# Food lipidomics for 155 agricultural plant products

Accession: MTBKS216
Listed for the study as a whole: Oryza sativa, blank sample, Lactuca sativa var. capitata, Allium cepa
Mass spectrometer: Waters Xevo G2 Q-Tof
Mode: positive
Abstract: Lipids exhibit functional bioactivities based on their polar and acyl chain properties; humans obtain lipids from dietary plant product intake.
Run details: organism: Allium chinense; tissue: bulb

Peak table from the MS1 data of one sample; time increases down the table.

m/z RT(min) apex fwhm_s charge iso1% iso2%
395.368 3.17 7.4e2 3 - - -
571.387 3.17 5.7e2 4 - - -
209.080 3.18 6.1e2 4 - - -
147.934 3.19 8.3e2 2 - - -
796.531 3.19 2.9e2 6 - - -
171.152 3.20 6.5e2 6 - - -
259.188 3.20 5.2e2 6 - - -
592.451 3.20 4.3e2 3 - - -
566.379 3.20 5.4e2 4 - - -
372.321 3.20 7.8e2 2 - - -
798.555 3.20 4.0e2 3 - - -
338.337 3.21 3.7e2 4 - - -
129.104 3.21 4.1e2 2 - - -
207.159 3.21 3.0e2 5 - - -
338.346 3.21 2.8e2 2 - - -
169.133 3.22 4.8e2 2 - - -
450.360 3.23 9.0e2 5 - - -
451.350 3.23 4.6e2 2 - - -
128.111 3.23 3.5e2 1 - - -
784.563 3.23 3.8e2 3 - - -
125.108 3.24 3.5e2 3 - - -
118.087 3.24 3.0e2 5 - - -
190.962 3.24 5.8e2 2 - - -
429.369 3.24 3.3e2 2 - - -
396.346 3.25 3.7e2 2 - - -
118.083 3.25 2.8e2 2 - - -
158.153 3.26 6.6e2 1 - - -
580.455 3.26 9.7e2 2 - - -
384.374 3.26 5.8e2 2 - - -
171.144 3.27 8.3e2 3 - - -
413.267 3.27 4.5e2 3 - - -
301.214 3.27 3.8e2 3 - - -
690.514 3.28 3.4e2 3 - - -
436.336 3.28 2.9e2 3 - - -
128.108 3.28 4.8e2 4 - - -
436.349 3.28 4.1e2 6 - - -
586.419 3.28 3.6e2 3 - - -
581.457 3.28 3.6e2 3 - - -
129.106 3.28 3.6e2 3 - - -
592.459 3.29 6.7e2 3 1 59 -
371.312 3.29 6.7e2 5 - - -
171.154 3.29 7.0e2 3 - - -
566.372 3.29 3.9e2 2 - - -
790.556 3.29 4.5e2 4 - - -
592.449 3.30 9.1e2 2 1 44 37
383.370 3.30 6.2e2 1 - - -
581.448 3.30 4.7e2 2 - - -
774.560 3.30 4.5e2 5 - - -
139.044 3.30 3.1e2 2 - - -
188.958 3.30 9.2e2 3 - - -
598.420 3.30 4.8e2 3 - - -
393.291 3.30 3.9e2 2 - - -
772.550 3.31 4.6e2 2 - - -
169.135 3.33 8.1e2 6 - - -
816.582 3.33 2.9e2 3 - - -
199.162 3.33 2.8e2 4 - - -
360.322 3.34 6.8e2 3 - - -
730.489 3.35 2.8e2 7 - - -
369.380 3.36 5.5e2 5 - - -
566.390 3.36 4.2e2 4 - - -
301.210 3.36 3.0e2 4 - - -
800.579 3.37 2.8e2 7 - - -
207.155 3.38 4.1e2 6 - - -
118.089 3.38 3.9e2 6 - - -
615.402 3.40 9.9e2 4 1 26 -
608.489 3.40 9.0e2 6 - - -
147.929 3.40 8.9e2 7 - - -
566.378 3.40 3.1e2 11 - - -
600.441 3.41 8.4e2 7 - - -
690.504 3.41 4.2e2 8 - - -
151.122 3.41 4.0e2 5 - - -
609.483 3.41 3.2e2 5 - - -
199.172 3.42 4.6e2 7 - - -
413.262 3.42 4.3e2 6 - - -
799.566 3.42 3.1e2 8 - - -
149.935 3.44 9.0e2 9 - - -
301.224 3.44 4.3e2 4 - - -
149.923 3.44 3.1e2 5 - - -
338.281 3.44 5.9e2 2 - - -
478.387 3.44 4.5e2 2 - - -
170.135 3.45 5.2e2 8 - - -
207.160 3.45 3.3e2 2 - - -
111.091 3.45 6.8e2 2 - - -
686.521 3.45 3.4e2 3 - - -
420.321 3.46 9.6e2 7 - - -
128.110 3.46 3.3e2 6 - - -
170.130 3.47 1.0e3 11 - - -
414.434 3.47 5.5e2 2 - - -
327.252 3.47 3.0e2 2 - - -
798.565 3.47 6.8e2 3 - - -
399.343 3.47 5.8e2 3 - - -
427.383 3.47 4.2e2 3 - - -
213.188 3.48 5.6e2 2 - - -
149.939 3.48 4.3e2 2 - - -
506.383 3.48 3.1e2 2 - - -
464.378 3.48 3.8e2 1 - - -
552.423 3.48 2.9e2 3 - - -
1201.739 3.49 5.3e2 1 - - -
118.086 3.49 4.6e2 3 - - -
139.045 3.50 6.2e2 3 - - -
167.043 3.50 6.2e2 2 - - -
784.541 3.51 6.0e2 3 1 67 30
642.522 3.51 3.6e2 3 - - -
764.518 3.51 2.9e2 5 1 78 -
613.483 3.51 7.7e2 3 1 56 -
957.632 3.51 4.4e2 3 - - -
339.347 3.51 4.1e2 1 - - -
975.545 3.52 7.4e2 4 - - -
834.536 3.52 6.8e2 5 1 49 -
714.507 3.52 4.1e2 4 - - -
1202.683 3.52 3.6e2 2 - - -
420.329 3.53 5.3e2 4 - - -
851.528 3.54 7.1e2 3 - - -
574.485 3.54 3.4e2 2 - - -
865.506 3.54 7.0e2 1 - - -
371.319 3.54 4.9e2 1 - - -
125.109 3.54 3.8e2 6 - - -
774.565 3.54 3.7e2 3 - - -
450.359 3.54 3.6e2 5 - - -
850.539 3.55 8.0e2 3 - - -
822.514 3.55 4.7e2 2 - - -
445.362 3.55 4.7e2 4 - - -
428.364 3.55 3.4e2 3 - - -
167.038 3.55 4.9e2 5 - - -
713.555 3.55 3.5e2 2 - - -
251.184 3.55 3.4e2 2 - - -
399.349 3.56 7.2e2 8 - - -
962.570 3.56 4.9e2 2 - - -
561.479 3.56 4.7e2 2 - - -
969.634 3.56 4.4e2 4 - - -
712.501 3.56 3.0e2 2 - - -
821.522 3.56 7.4e2 2 - - -
690.507 3.56 4.7e2 2 - - -
1040.682 3.56 4.2e2 1 - - -
843.506 3.57 4.1e2 1 - - -
882.526 3.57 3.9e2 2 - - -
775.574 3.57 2.8e2 1 - - -
279.154 3.58 4.3e2 3 - - -
339.339 3.58 3.6e2 3 - - -
568.423 3.58 3.5e2 2 - - -
600.507 3.58 8.6e2 2 - - -
392.298 3.58 8.1e2 2 - - -
800.572 3.58 5.0e2 3 - - -
861.580 3.58 4.6e2 1 - - -
420.312 3.58 3.7e2 3 - - -
877.576 3.59 9.8e2 2 - - -
881.512 3.59 8.2e2 2 1 35 -
155.120 3.59 4.0e2 2 - - -
450.354 3.59 4.0e2 3 - - -
190.957 3.60 7.1e2 2 - - -
207.163 3.60 3.6e2 3 - - -
716.503 3.60 3.5e2 2 - - -
446.367 3.60 3.0e2 2 - - -
188.960 3.61 8.5e2 20 - - -
279.160 3.61 6.4e2 2 - - -
111.093 3.61 5.4e2 6 - - -
183.153 3.61 3.4e2 2 - - -
399.343 3.61 6.5e2 3 - - -
701.540 3.61 5.7e2 3 - - -
449.333 3.61 4.3e2 3 - - -
415.341 3.62 9.0e2 2 - - -
682.545 3.62 4.0e2 2 - - -
142.131 3.62 2.8e2 2 - - -
701.531 3.62 7.6e2 2 - - -
722.517 3.62 5.7e2 2 - - -
723.520 3.62 4.7e2 2 - - -
129.106 3.62 4.2e2 6 - - -
156.140 3.62 3.2e2 2 - - -
139.125 3.62 3.1e2 2 - - -
392.288 3.63 8.6e2 13 - - -
207.162 3.63 5.2e2 1 - - -
746.505 3.63 3.8e2 4 - - -
419.320 3.63 4.5e2 2 - - -
800.590 3.63 4.3e2 2 - - -
574.493 3.63 4.5e2 3 - - -
413.266 3.63 4.1e2 4 - - -
776.232 3.63 2.9e2 2 - - -
876.614 3.64 3.5e2 8 - - -
114.093 3.64 3.2e2 2 - - -
428.357 3.64 5.2e2 2 - - -
386.286 3.65 4.2e2 2 - - -
745.505 3.65 6.2e2 3 - - -
712.484 3.65 3.2e2 3 - - -
934.635 3.66 7.0e2 2 - - -
784.511 3.66 5.2e2 7 - - -
746.490 3.66 4.4e2 1 - - -
763.526 3.66 3.7e2 2 - - -
215.026 3.66 3.5e2 2 - - -
760.566 3.66 3.2e2 2 - - -
207.163 3.66 4.3e2 7 - - -
450.356 3.66 3.1e2 11 - - -
781.550 3.66 3.0e2 1 - - -
778.549 3.66 8.2e2 9 - - -
279.157 3.66 7.2e2 2 - - -
771.516 3.66 5.9e2 9 - - -
183.152 3.66 4.9e2 3 - - -
190.965 3.66 4.7e2 2 - - -
716.515 3.66 3.5e2 3 - - -
436.345 3.66 3.1e2 3 - - -
779.534 3.67 3.7e2 3 - - -
199.174 3.67 3.5e2 3 - - -
799.571 3.67 3.4e2 2 - - -
772.523 3.68 6.7e2 2 1 19 -
750.530 3.68 6.1e2 4 - - -
114.094 3.68 3.0e2 13 - - -
171.148 3.68 7.5e2 4 - - -
169.138 3.68 7.3e2 4 - - -
858.504 3.68 5.5e2 2 - - -
726.508 3.68 5.1e2 4 1 37 -
279.163 3.68 4.5e2 12 - - -
877.408 3.68 4.2e2 1 - - -
597.495 3.68 3.6e2 2 - - -
600.505 3.68 3.4e2 4 - - -
734.520 3.68 3.0e2 6 - - -
714.480 3.69 5.1e2 4 - - -
339.344 3.69 3.1e2 6 - - -
616.489 3.71 4.8e2 5 - - -
756.533 3.71 3.7e2 5 - - -
754.537 3.73 5.4e2 8 - - -
445.364 3.73 3.8e2 8 - - -
762.530 3.79 4.4e2 9 - - -
167.037 3.83 6.5e2 22 - - -
702.509 3.83 6.5e2 8 - - -
806.556 3.83 5.9e2 15 - - -
712.493 3.86 9.3e2 6 - - -
690.514 3.86 5.6e2 17 - - -
167.031 3.86 3.9e2 12 - - -
432.391 3.86 3.0e2 9 - - -
447.339 3.88 7.1e2 13 - - -
799.563 3.88 5.8e2 12 - - -
812.576 3.88 3.0e2 14 - - -
566.376 3.90 4.7e2 16 - - -
775.564 3.90 4.6e2 5 - - -
578.500 3.92 7.9e2 12 - - -
779.567 3.92 5.6e2 5 - - -
301.215 3.93 5.8e2 5 - - -
445.371 3.94 8.3e2 4 - - -
851.600 3.96 5.7e2 11 - - -
718.516 3.99 4.3e2 11 - - -
706.524 4.02 8.8e2 7 - - -
688.495 4.02 7.7e2 10 - - -
784.445 4.02 7.1e2 11 - - -
890.462 4.02 5.1e2 8 - - -
603.533 4.02 3.8e2 11 - - -
889.486 4.02 3.0e2 8 - - -
782.988 4.06 5.2e2 7 - - -
762.498 4.06 4.5e2 10 - - -
428.359 4.08 5.4e2 11 - - -
392.291 4.08 5.0e2 8 - - -
718.537 4.10 9.7e2 11 - - -
601.512 4.10 7.5e2 9 - - -
690.503 4.10 6.7e2 13 - - -
428.371 4.10 4.6e2 11 - - -
1483.082 4.10 4.2e2 7 1 122 -
691.515 4.12 3.7e2 8 - - -
733.531 4.12 3.6e2 9 - - -
155.115 4.12 3.3e2 11 - - -
149.020 4.13 6.8e2 13 - - -
601.520 4.13 6.4e2 11 - - -
808.574 4.13 4.8e2 18 - - -
129.102 4.13 4.4e2 4 - - -
792.558 4.13 4.2e2 7 - - -
169.135 4.14 7.2e2 9 - - -
301.219 4.14 3.2e2 11 - - -
738.521 4.18 6.4e2 9 - - -
184.074 4.20 6.2e2 8 - - -
1538.098 4.20 4.3e2 7 - - -
774.559 4.20 3.9e2 7 - - -
802.588 4.20 3.8e2 8 - - -
719.552 4.24 6.9e2 13 - - -
759.769 4.24 4.1e2 8 - - -
1528.119 4.29 9.0e2 6 1 28 -
770.580 4.29 8.5e2 10 - - -
784.806 4.29 4.6e2 8 - - -
844.642 4.29 3.8e2 8 - - -
1473.090 4.29 3.7e2 11 - - -
577.522 4.32 7.0e2 8 - - -
1567.182 4.32 5.6e2 10 - - -
692.519 4.34 5.0e2 23 - - -
599.504 4.34 4.2e2 18 - - -
691.510 4.36 4.7e2 10 - - -
776.592 4.36 3.9e2 8 - - -
786.499 4.36 3.4e2 8 - - -
777.560 4.38 3.5e2 6 - - -
842.620 4.40 7.5e2 6 - - -
697.478 4.40 4.8e2 9 1 52 -
734.577 4.43 7.4e2 14 1 53 -
853.612 4.43 4.3e2 9 - - -
167.034 4.45 4.5e2 15 - - -
812.625 4.45 4.1e2 8 - - -
969.637 4.45 3.2e2 6 - - -
740.514 4.47 9.4e2 10 1 53 -
816.613 4.47 5.8e2 9 - - -
764.595 4.47 5.5e2 7 - - -
488.433 4.49 3.6e2 5 - - -
692.530 4.49 3.3e2 10 - - -
199.169 4.49 2.8e2 7 - - -
169.133 4.51 8.7e2 11 - - -
1520.159 4.51 5.2e2 7 - - -
673.483 4.51 3.1e2 14 - - -
427.378 4.53 8.4e2 6 - - -
575.517 4.54 4.9e2 4 - - -
111.087 4.54 4.6e2 7 - - -
697.469 4.54 3.2e2 8 - - -
715.496 4.56 6.3e2 7 - - -
169.138 4.56 4.4e2 9 - - -
139.120 4.56 3.9e2 14 - - -
780.546 4.57 8.1e2 5 - - -
828.616 4.57 8.0e2 5 - - -
190.955 4.59 6.8e2 14 - - -
781.540 4.59 3.5e2 11 - - -
798.603 4.60 8.6e2 3 - - -
773.572 4.60 8.2e2 7 - - -
828.599 4.60 7.3e2 12 - - -
219.172 4.60 3.7e2 12 - - -
810.598 4.60 3.1e2 7 - - -
149.930 4.61 7.2e2 11 - - -
844.664 4.61 5.7e2 7 - - -
732.554 4.61 4.3e2 7 - - -
171.150 4.63 6.3e2 47 - - -
796.588 4.63 3.8e2 4 - - -
392.290 4.63 3.4e2 8 - - -
430.375 4.64 8.9e2 12 - - -
129.102 4.64 3.9e2 19 - - -
620.524 4.64 3.5e2 3 - - -
576.516 4.64 3.0e2 8 - - -
118.086 4.66 4.5e2 10 - - -
844.649 4.66 3.6e2 5 - - -
695.463 4.66 3.3e2 13 - - -
599.503 4.66 3.3e2 14 - - -
770.561 4.67 5.3e2 12 - - -
688.494 4.67 3.0e2 6 - - -
125.106 4.70 6.2e2 5 - - -
582.597 4.70 4.4e2 5 - - -
158.155 4.70 3.1e2 8 - - -
692.529 4.72 5.9e2 7 - - -
744.561 4.72 3.0e2 9 - - -
800.590 4.73 5.3e2 6 - - -
575.490 4.73 5.2e2 14 1 23 -
430.371 4.73 4.7e2 6 - - -
721.465 4.73 3.6e2 6 - - -
818.646 4.73 3.5e2 8 - - -
789.596 4.73 3.4e2 5 - - -
128.106 4.75 5.2e2 8 - - -
777.616 4.75 3.4e2 5 - - -
718.532 4.76 5.4e2 9 - - -
392.282 4.76 4.8e2 4 - - -
695.448 4.76 4.0e2 4 - - -
516.402 4.77 5.2e2 4 - - -
798.592 4.77 2.9e2 3 - - -
697.476 4.78 4.9e2 13 1 59 -
575.509 4.78 4.6e2 2 - - -
541.422 4.78 3.8e2 3 - - -
813.630 4.78 9.8e2 2 - - -
799.595 4.78 5.4e2 3 - - -
427.379 4.78 4.4e2 11 - - -
650.575 4.79 5.0e2 4 - - -
719.512 4.79 4.2e2 5 - - -
561.477 4.80 4.1e2 4 - - -
838.632 4.81 8.0e2 3 - - -
801.616 4.81 3.5e2 8 - - -
419.314 4.81 3.2e2 2 - - -
715.508 4.82 8.9e2 22 - - -
188.957 4.82 7.7e2 7 - - -
725.402 4.82 6.5e2 5 - - -
656.464 4.82 5.8e2 7 - - -
561.492 4.82 5.0e2 4 - - -
813.615 4.83 8.0e2 4 - - -
726.410 4.83 6.1e2 3 - - -
139.125 4.83 3.8e2 2 - - -
764.635 4.83 3.0e2 4 - - -
596.530 4.84 7.7e2 4 - - -
663.588 4.84 7.2e2 4 - - -
661.553 4.84 3.2e2 5 - - -
774.590 4.85 9.8e2 5 - - -
800.614 4.85 8.8e2 4 - - -
750.627 4.85 8.5e2 6 - - -
692.531 4.85 6.2e2 6 - - -
691.584 4.85 5.1e2 5 - - -
600.509 4.86 9.9e2 3 - - -
725.417 4.86 4.7e2 6 - - -
774.619 4.86 4.2e2 6 - - -
700.576 4.86 3.6e2 5 - - -
715.514 4.87 7.4e2 7 - - -
655.455 4.88 9.6e2 2 - - -
190.962 4.88 5.8e2 4 - - -
751.628 4.88 4.7e2 7 - - -
814.642 4.88 3.0e2 3 - - -
699.503 4.89 3.0e2 3 - - -
697.487 4.89 5.8e2 3 - - -
696.473 4.89 4.1e2 4 - - -
600.526 4.89 4.0e2 3 - - -
778.636 4.90 4.2e2 7 - - -
279.163 4.90 3.5e2 2 - - -
718.544 4.91 7.1e2 6 - - -
427.373 4.91 5.4e2 2 - - -
575.500 4.91 4.4e2 7 - - -
705.565 4.91 3.9e2 5 - - -
190.958 4.91 9.0e2 9 - - -
636.527 4.91 5.5e2 2 - - -
